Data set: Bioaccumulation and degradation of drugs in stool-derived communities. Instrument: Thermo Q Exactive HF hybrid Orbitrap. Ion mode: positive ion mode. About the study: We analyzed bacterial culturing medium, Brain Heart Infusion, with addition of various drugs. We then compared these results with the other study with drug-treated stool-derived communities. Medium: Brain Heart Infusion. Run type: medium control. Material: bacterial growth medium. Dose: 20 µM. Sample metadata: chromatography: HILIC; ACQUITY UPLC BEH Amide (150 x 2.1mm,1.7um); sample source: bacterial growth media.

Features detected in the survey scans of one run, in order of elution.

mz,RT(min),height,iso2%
320.124,2.65,4.7e5,-
517.262,2.65,4.7e5,-
204.087,2.65,4.0e5,-
143.118,2.65,4.0e5,-
242.666,2.65,3.4e5,-
276.156,2.65,4.6e6,-
237.090,2.65,4.4e6,-
239.103,2.65,4.4e6,-
112.076,2.65,2.3e6,-
528.267,2.65,2.0e6,-
282.143,2.65,1.9e6,-
347.156,2.65,1.8e6,-
504.247,2.65,1.6e6,-
447.228,2.65,1.4e6,-
310.167,2.65,1.3e6,-
194.165,2.65,1.1e6,-
198.074,2.65,1.1e6,-
259.129,2.65,1.0e6,-
104.582,2.65,9.6e5,-
74.927,2.65,8.9e5,-
216.098,2.65,8.8e5,-
368.230,2.65,8.3e5,-
147.076,2.65,7.9e5,-
445.229,2.65,7.8e5,-
341.182,2.65,7.6e5,-
340.198,2.65,7.5e5,-
519.314,2.65,7.2e5,-
500.272,2.65,6.4e5,-
65.039,2.65,6.1e5,-
355.161,2.65,5.9e5,-
466.207,2.65,5.5e5,-
177.089,2.65,5.4e5,-
352.152,2.65,5.1e5,-
265.059,2.65,4.9e5,-
74.928,2.65,4.9e5,-
110.060,2.65,4.7e5,-
513.340,2.65,4.7e5,-
65.040,2.65,4.5e5,-
269.124,2.65,4.5e5,-
168.585,2.65,3.7e5,-
126.092,2.65,3.5e5,-
107.063,2.65,3.4e5,-
343.198,2.66,2.5e6,-
158.081,2.66,2.1e6,-
133.074,2.66,1.8e6,-
559.321,2.66,1.8e6,-
391.230,2.66,1.5e6,-
400.219,2.66,1.3e6,-
350.138,2.66,1.1e6,-
307.161,2.66,1.1e6,-
254.186,2.66,9.6e5,-
852.497,2.66,8.3e5,-
474.256,2.66,7.6e5,-
114.066,2.66,7.6e5,-
300.167,2.66,6.2e5,-
547.251,2.66,5.5e5,-
315.155,2.66,5.3e5,-
350.175,2.66,5.2e5,-
812.452,2.66,5.0e5,-
318.130,2.66,4.7e5,-
272.172,2.66,4.6e5,-
159.113,2.66,4.5e5,-
506.282,2.66,4.5e5,-
107.061,2.66,4.4e5,-
129.055,2.66,3.7e5,-
331.198,2.67,4.4e6,-
248.132,2.67,3.8e6,-
619.328,2.67,2.2e6,-
264.101,2.67,1.7e6,-
458.261,2.67,1.5e6,-
91.052,2.67,1.4e6,-
120.066,2.67,1.1e6,-
342.214,2.67,9.6e5,-
254.111,2.67,7.1e5,-
255.145,2.67,5.0e5,-
773.431,2.67,4.8e5,-
183.113,2.67,4.8e5,-
353.180,2.67,4.5e5,-
517.298,2.67,4.2e5,-
615.335,2.67,4.1e5,-
220.118,2.67,3.8e5,-
61.782,2.67,3.8e5,-
373.281,2.67,3.8e6,-
527.246,2.67,3.2e6,-
279.101,2.67,2.9e6,-
465.282,2.67,1.7e6,-
366.164,2.67,1.7e6,-
401.203,2.67,1.7e6,-
262.129,2.67,1.6e6,-
128.071,2.67,1.4e6,-
488.272,2.67,1.2e6,-
374.138,2.67,1.1e6,-
340.150,2.67,1.1e6,-
195.113,2.67,9.8e5,-
531.278,2.67,9.0e5,-
201.123,2.67,9.0e5,-
314.171,2.67,8.8e5,-
407.265,2.67,8.4e5,-
164.092,2.67,7.9e5,-
402.235,2.67,7.7e5,-
464.214,2.67,7.6e5,-
131.082,2.67,6.2e5,-
86.044,2.67,6.1e5,-
433.229,2.67,6.0e5,-
423.235,2.67,5.7e5,-
86.046,2.67,5.1e5,-
549.228,2.67,4.4e5,-
111.044,2.67,4.0e5,-
624.335,2.67,3.6e5,-
306.166,2.68,4.4e6,-
281.113,2.68,2.9e6,-
562.255,2.68,2.2e6,-
157.061,2.68,1.8e6,-
277.140,2.68,1.7e6,-
687.356,2.68,1.0e6,-
589.319,2.68,8.1e5,-
275.124,2.68,7.8e5,-
388.208,2.68,6.8e5,-
767.357,2.68,5.7e5,-
591.336,2.68,5.3e5,-
308.128,2.68,4.6e5,-
411.224,2.68,4.6e5,-
498.340,2.68,4.3e5,-
559.309,2.68,4.3e5,-
114.055,2.68,4.0e5,-
394.182,2.68,3.5e5,-
233.150,2.69,2.1e6,-
268.127,2.69,1.7e6,-
546.277,2.69,1.4e6,-
388.135,2.69,1.1e6,-
527.282,2.69,1.1e6,-
325.149,2.69,8.6e5,-
133.061,2.69,8.1e5,-
499.288,2.69,7.8e5,-
61.536,2.69,5.0e5,-
242.114,2.69,4.9e5,-
61.537,2.69,3.6e5,-
497.272,2.69,4.0e6,-
118.061,2.69,1.6e6,-
280.202,2.69,1.6e6,-
276.138,2.69,1.0e6,-
382.245,2.69,7.9e5,-
491.283,2.69,6.9e5,-
459.245,2.69,5.1e5,-
524.247,2.69,4.9e5,-
563.304,2.69,4.6e5,-
485.272,2.69,4.6e5,-
586.320,2.69,3.5e5,-
437.203,2.70,4.6e6,-
290.171,2.70,3.9e6,-
83.061,2.70,2.9e6,-
423.198,2.70,2.5e6,-
528.231,2.70,2.5e6,-
374.204,2.70,1.7e6,-
271.129,2.70,1.6e6,-
472.240,2.70,1.1e6,-
363.151,2.70,1.1e6,-
530.295,2.70,9.0e5,-
492.267,2.70,7.9e5,-
270.158,2.70,7.8e5,-
67.289,2.70,7.6e5,-
415.219,2.70,7.3e5,-
418.230,2.70,7.2e5,-
462.256,2.70,6.9e5,-
565.262,2.70,6.5e5,-
67.291,2.70,6.2e5,-
385.208,2.70,5.0e5,-
425.251,2.70,4.9e5,-
367.198,2.70,4.3e5,-
511.288,2.70,4.2e5,-
857.425,2.70,4.1e5,-
519.255,2.70,4.0e5,-
89.060,2.70,3.3e5,-
755.394,2.71,3.3e6,9
214.119,2.71,2.2e6,-
84.045,2.71,1.7e6,-
362.192,2.71,1.4e6,-
646.341,2.71,1.3e6,-
635.284,2.71,1.1e6,-
244.166,2.71,9.3e5,-
460.240,2.71,7.0e5,-
199.108,2.71,6.9e5,-
206.102,2.71,6.8e5,-
892.446,2.71,6.6e5,-
671.350,2.71,6.6e5,-
391.219,2.71,6.5e5,-
251.114,2.71,6.1e5,-
344.135,2.71,5.9e5,-
508.239,2.71,5.4e5,-
360.188,2.71,5.1e5,-
215.103,2.71,4.3e5,-
777.374,2.71,3.7e5,-
337.150,2.71,3.6e5,-
466.228,2.71,4.0e6,-
315.166,2.71,3.9e6,-
456.318,2.71,2.2e6,-
311.124,2.71,1.7e6,-
278.117,2.71,1.6e6,-
381.187,2.71,1.5e6,-
373.256,2.71,1.2e6,-
121.063,2.71,1.1e6,-
419.214,2.71,8.0e5,-
377.203,2.71,7.9e5,-
665.314,2.71,7.5e5,-
419.244,2.71,7.2e5,-
404.214,2.71,6.6e5,-
432.246,2.71,6.0e5,-
606.298,2.71,6.0e5,-
577.335,2.71,5.9e5,-
529.298,2.71,5.9e5,-
339.165,2.71,5.3e5,-
503.283,2.71,4.9e5,-
393.179,2.71,4.8e5,-
504.267,2.71,4.7e5,-
98.060,2.71,4.5e5,-
557.293,2.71,4.2e5,-
461.225,2.71,4.1e5,-
399.224,2.71,4.1e5,-
278.124,2.71,4.0e5,-
126.055,2.71,3.7e5,-
148.061,2.71,3.6e5,-
244.094,2.72,4.6e6,-
304.150,2.72,3.8e6,-
348.177,2.72,3.5e6,-
184.072,2.72,3.1e6,-
333.177,2.72,1.7e6,-
337.161,2.72,1.2e6,-
545.236,2.72,1.1e6,-
359.193,2.72,1.1e6,-
368.230,2.72,1.0e6,-
288.156,2.72,9.2e5,-
513.340,2.72,7.9e5,-
421.256,2.72,7.8e5,-
296.124,2.72,7.8e5,-
506.234,2.72,7.4e5,-
170.165,2.72,7.3e5,-
158.118,2.72,7.1e5,-
879.458,2.72,7.1e5,-
413.203,2.72,5.3e5,-
143.082,2.72,4.4e5,-
336.122,2.72,4.0e5,-
259.141,2.72,3.7e5,-
111.060,2.72,3.4e5,-
244.647,2.73,2.6e6,-
571.309,2.73,2.1e6,-
134.081,2.73,1.8e6,-
422.214,2.73,1.6e6,-
95.061,2.73,1.5e6,-
409.220,2.73,7.4e5,-
471.257,2.73,6.8e5,-
260.124,2.73,6.5e5,-
297.108,2.73,6.5e5,-
152.057,2.73,6.2e5,-
609.228,2.73,5.8e5,-
272.125,2.73,5.5e5,-
277.159,2.73,5.0e5,-
430.230,2.73,4.1e6,-
390.187,2.73,3.3e6,-
528.266,2.73,2.3e6,-
488.288,2.73,1.7e6,-
450.256,2.73,1.6e6,-
662.326,2.73,1.4e6,-
458.225,2.73,1.0e6,-
284.197,2.73,1.0e6,-
868.405,2.73,9.2e5,-
282.181,2.73,8.4e5,-
387.151,2.73,6.7e5,-
386.203,2.73,6.2e5,-
835.418,2.73,5.8e5,-
274.152,2.73,5.2e5,-
188.092,2.73,5.2e5,-
472.204,2.73,5.2e5,-
382.161,2.73,4.5e5,-
654.862,2.73,3.9e5,-
352.198,2.73,3.5e5,-
357.177,2.74,3.8e6,-
91.552,2.74,2.4e6,-
212.176,2.74,1.9e6,-
110.072,2.74,1.9e6,-
91.554,2.74,1.7e6,-
559.328,2.74,1.2e6,-
393.250,2.74,1.0e6,-
338.135,2.74,7.2e5,-
638.424,2.74,6.5e5,-
234.124,2.74,5.7e5,-
354.079,2.74,4.7e5,-
239.114,2.74,4.7e5,-
269.124,2.74,4.6e5,-
291.666,2.74,4.4e5,-
225.124,2.74,3.9e5,-
266.186,2.75,4.6e6,-
157.097,2.75,2.0e6,-
416.287,2.75,1.3e6,-
129.102,2.75,1.3e6,-
251.150,2.75,1.3e6,-
316.150,2.75,1.2e6,-
275.135,2.75,1.2e6,-
516.267,2.75,9.5e5,-
385.256,2.75,9.4e5,-
64.702,2.75,9.3e5,-
322.143,2.75,9.2e5,-
284.122,2.75,8.7e5,-
474.329,2.75,7.0e5,-
496.762,2.75,6.8e5,-
227.139,2.75,5.8e5,-
288.167,2.75,5.5e5,-
235.119,2.75,5.1e5,-
224.113,2.75,4.7e5,-
223.155,2.75,4.7e5,-
388.195,2.75,4.2e5,-
91.803,2.75,3.9e5,-
310.140,2.75,3.2e6,-
573.314,2.75,2.8e6,-
595.321,2.75,2.0e6,-
543.277,2.75,2.0e6,-
231.111,2.75,1.9e6,-
478.230,2.75,1.6e6,-
263.114,2.75,1.6e6,-
659.336,2.75,1.5e6,-
562.272,2.75,1.3e6,-
361.208,2.75,1.2e6,-
375.239,2.75,1.2e6,-
328.198,2.75,1.0e6,-
515.284,2.75,8.8e5,-
295.249,2.75,8.6e5,-
218.114,2.75,8.5e5,-
430.303,2.75,8.2e5,-
279.145,2.75,6.5e5,-
242.125,2.75,5.8e5,-
265.130,2.75,5.3e5,-
476.262,2.75,4.6e5,-
377.222,2.75,4.2e5,-
145.579,2.75,4.1e5,-
447.209,2.75,4.0e5,-
761.382,2.75,3.4e5,-
336.228,2.76,4.0e6,-
142.098,2.76,3.4e6,-
437.251,2.76,3.4e6,-
345.250,2.76,3.0e6,-
360.150,2.76,2.6e6,-
357.250,2.76,2.1e6,-
422.249,2.76,1.8e6,-
179.129,2.76,1.0e6,-
193.132,2.76,8.9e5,-
212.103,2.76,7.2e5,-
326.135,2.76,6.1e5,-
661.286,2.76,5.7e5,-
458.309,2.76,5.7e5,-
674.299,2.76,4.9e5,-
374.689,2.77,3.3e6,-
375.188,2.77,3.1e6,-
233.150,2.77,2.2e6,-
557.366,2.77,1.8e6,-
304.162,2.77,1.5e6,-
287.117,2.77,1.4e6,-
446.224,2.77,1.3e6,-
687.333,2.77,1.2e6,-
432.208,2.77,9.4e5,-
499.259,2.77,9.0e5,-
718.362,2.77,8.3e5,-
647.324,2.77,5.5e5,-
601.320,2.77,5.4e5,-
274.176,2.77,4.8e5,-
149.027,2.77,4.6e6,-
368.230,2.77,3.3e6,-
64.526,2.77,2.9e6,-
253.093,2.77,2.7e6,-
383.204,2.77,2.3e6,-
364.162,2.77,2.2e6,-
722.318,2.77,1.7e6,-
357.188,2.77,1.7e6,-
188.035,2.77,1.4e6,-
653.362,2.77,1.3e6,37
334.144,2.77,9.4e5,-
180.087,2.77,9.1e5,-
341.182,2.77,6.8e5,-
404.756,2.77,6.1e5,-
454.194,2.77,5.9e5,-
167.053,2.77,5.7e5,-
365.219,2.77,5.7e5,-
409.182,2.77,5.4e5,-
253.130,2.77,5.3e5,-
174.104,2.77,4.9e5,-
369.176,2.77,3.7e5,-
340.198,2.78,3.6e6,-
376.172,2.78,2.6e6,-
274.092,2.78,2.1e6,-
231.098,2.78,2.1e6,-
487.217,2.78,1.3e6,-
303.146,2.78,8.8e5,-
241.130,2.78,5.3e5,-
368.146,2.78,4.9e5,-
129.139,2.78,4.8e5,-
230.186,2.79,4.3e6,-
389.204,2.79,2.9e6,-
263.106,2.79,2.3e6,-
328.694,2.79,1.6e6,-
361.198,2.79,1.4e6,-
502.251,2.79,1.3e6,-
296.066,2.79,9.2e5,-
